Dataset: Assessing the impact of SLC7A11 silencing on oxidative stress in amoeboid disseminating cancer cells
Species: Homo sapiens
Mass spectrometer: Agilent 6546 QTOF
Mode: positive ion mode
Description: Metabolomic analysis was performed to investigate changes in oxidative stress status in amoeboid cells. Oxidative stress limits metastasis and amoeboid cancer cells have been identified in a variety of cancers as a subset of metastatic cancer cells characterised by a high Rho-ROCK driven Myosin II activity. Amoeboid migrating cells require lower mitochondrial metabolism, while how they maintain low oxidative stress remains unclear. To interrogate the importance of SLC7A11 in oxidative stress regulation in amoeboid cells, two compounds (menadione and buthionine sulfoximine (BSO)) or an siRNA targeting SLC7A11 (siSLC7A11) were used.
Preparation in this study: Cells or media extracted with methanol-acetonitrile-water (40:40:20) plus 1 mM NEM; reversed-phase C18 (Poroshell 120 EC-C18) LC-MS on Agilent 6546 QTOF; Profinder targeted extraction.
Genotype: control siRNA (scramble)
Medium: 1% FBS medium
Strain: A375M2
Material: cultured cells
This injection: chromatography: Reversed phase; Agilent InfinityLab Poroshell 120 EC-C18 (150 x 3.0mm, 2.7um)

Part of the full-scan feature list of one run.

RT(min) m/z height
11.44 398.872 6.2e3
11.44 218.910 6.2e3
11.44 326.866 5.9e3
11.44 180.062 5.6e3
11.44 478.806 5.5e3
11.44 414.839 5.5e3
11.44 1112.721 5.4e3
11.44 118.946 5.3e3
11.46 648.749 7.3e3
11.46 264.897 7.1e3
11.46 352.933 6.1e3
11.46 670.734 5.8e3
11.46 109.942 5.6e3
11.47 374.902 1.3e4
11.47 140.949 1.3e4
11.47 242.915 1.1e4
11.47 102.942 6.9e3
11.47 440.857 6.0e3
11.47 320.849 5.2e3
11.49 118.927 7.2e3
11.49 239.965 7.0e3
11.49 126.935 6.5e3
11.49 394.850 6.3e3
11.51 574.029 1.3e4
11.51 229.139 5.8e3
11.51 249.156 5.7e3
11.52 398.075 2.5e4
11.52 155.080 2.3e4
11.52 235.073 2.2e4
11.52 218.047 1.4e4
11.52 169.096 1.2e4
11.54 445.361 1.8e4
11.54 302.890 6.2e3
11.56 374.914 5.5e3
11.57 132.080 1.9e4
11.57 240.148 1.6e4
11.57 158.082 1.4e4
11.57 146.059 1.2e4
11.57 143.072 7.4e3
11.59 130.064 1.9e4
11.59 103.053 1.5e4
11.59 120.079 1.3e4
11.62 337.123 1.3e4
11.67 922.015 8.0e3
11.69 923.002 5.7e3
11.71 1168.665 6.7e3
11.71 989.654 6.4e3
11.72 988.411 6.9e3
11.74 986.476 8.1e3
11.76 1170.666 8.5e3
11.76 1071.444 7.2e3
11.76 1075.887 6.6e3
11.76 993.721 6.5e3
11.77 200.142 2.2e4
11.77 345.185 9.4e3
11.77 988.148 7.6e3
11.77 1077.793 7.0e3
11.77 1071.280 6.9e3
11.77 196.915 6.8e3
11.77 1076.774 6.2e3
11.82 566.840 7.2e3
11.82 434.840 6.3e3
11.89 134.070 1.6e4
11.91 186.056 2.1e4
11.91 988.700 1.5e4
11.91 988.871 1.0e4
11.91 1124.311 9.6e3
11.91 1065.424 8.7e3
11.91 984.704 7.7e3
11.92 1200.414 2.3e4
11.92 1121.721 2.0e4
11.92 1053.174 2.0e4
11.92 1201.916 1.9e4
11.92 1050.241 1.9e4
11.92 1120.125 1.9e4
11.92 1292.523 1.8e4
11.92 1123.119 1.7e4
11.92 1200.058 1.7e4
11.92 1203.483 1.7e4
11.92 1051.803 1.7e4
11.92 1292.437 1.6e4
11.92 1201.629 1.5e4
11.92 1203.413 1.4e4
11.92 1050.177 1.3e4
11.92 1203.124 1.3e4
11.92 1053.052 1.2e4
11.92 988.522 1.2e4
11.92 989.927 1.2e4
11.92 1203.695 1.2e4
11.92 1294.283 1.2e4
11.92 1200.628 1.1e4
11.92 1120.065 1.1e4
11.92 1204.987 1.1e4
11.92 1124.715 1.1e4
11.92 988.818 1.1e4
11.92 1295.904 1.1e4
11.92 1202.206 1.1e4
11.92 1123.407 1.1e4
11.92 1294.062 1.1e4
11.92 1124.792 9.9e3
11.92 991.290 9.8e3
11.92 1133.522 9.5e3
11.92 1052.050 9.5e3
11.92 1205.200 9.4e3
11.92 1133.384 9.4e3
11.92 1050.740 9.4e3
11.92 1124.513 9.3e3
11.92 1200.696 9.1e3
11.92 1201.477 9.0e3
11.92 988.941 9.0e3
11.92 988.465 8.6e3
11.92 991.347 8.6e3
11.92 1204.918 8.6e3
11.92 1204.839 8.4e3
11.92 1125.649 7.9e3
11.92 1055.856 7.9e3
11.92 1295.596 7.6e3
11.92 1122.791 7.4e3
11.92 1204.622 7.3e3
11.92 1061.235 7.1e3
11.94 1200.274 2.6e4
11.94 1120.323 2.4e4
11.94 1200.203 2.3e4
11.94 1201.773 2.1e4
11.94 1051.740 2.1e4
11.94 1201.845 2.1e4
11.94 1121.924 2.0e4
11.94 1050.369 2.0e4
11.94 1201.703 2.0e4
11.94 1050.492 1.9e4
11.94 1120.190 1.9e4
11.94 1200.133 1.9e4
11.94 1050.430 1.9e4
11.94 1050.302 1.9e4
11.94 1120.257 1.9e4
11.94 1200.343 1.9e4
11.94 1051.674 1.8e4
11.94 1050.552 1.8e4
11.94 1200.295 1.8e4
11.94 1123.258 1.8e4
11.94 1051.863 1.7e4
11.94 1120.593 1.7e4
11.94 1053.114 1.7e4
11.94 1123.049 1.7e4
11.94 1051.612 1.7e4
11.94 1121.658 1.6e4
11.94 1203.339 1.6e4
11.94 1121.520 1.6e4
11.94 1292.680 1.5e4
11.94 1120.050 1.5e4
11.94 988.579 1.5e4
11.94 1052.987 1.5e4
11.94 1051.930 1.5e4
11.94 1292.603 1.5e4
11.94 1201.556 1.4e4
11.94 1120.663 1.4e4
11.94 1122.059 1.3e4
11.94 1203.270 1.3e4
11.94 1294.212 1.2e4
11.94 1051.988 1.2e4
11.94 1123.517 1.2e4
11.94 1053.301 1.1e4
11.94 989.990 1.1e4
11.94 1124.587 1.1e4
11.94 1292.365 1.1e4
11.94 1121.455 1.1e4
11.94 1050.115 1.1e4
11.94 1199.982 1.1e4
11.94 1054.227 1.0e4
11.94 1205.053 1.0e4
11.94 1294.366 1.0e4
11.94 1133.448 1.0e4
11.94 988.755 9.9e3
11.94 1053.363 9.8e3
11.94 1294.140 9.7e3
11.94 1203.052 9.6e3
11.94 1135.053 9.6e3
11.94 1126.049 9.5e3
11.94 1133.584 9.3e3
11.94 1134.916 9.2e3
11.94 1201.490 8.9e3
11.94 1206.482 8.5e3
11.94 1054.431 8.2e3
11.94 1063.919 8.1e3
11.94 1202.342 8.1e3
11.94 1214.486 7.6e3
11.94 1128.978 7.1e3
11.94 1063.983 7.0e3
11.94 1136.107 6.9e3
11.94 1217.264 6.7e3
11.96 1123.189 1.7e4
11.96 1051.684 1.6e4
11.96 1053.240 1.5e4
11.96 1292.452 1.5e4
11.96 1122.984 1.3e4
11.96 988.641 1.2e4
11.96 1292.299 1.2e4
11.96 1294.442 1.2e4
11.96 989.875 1.0e4
11.96 1054.615 1.0e4
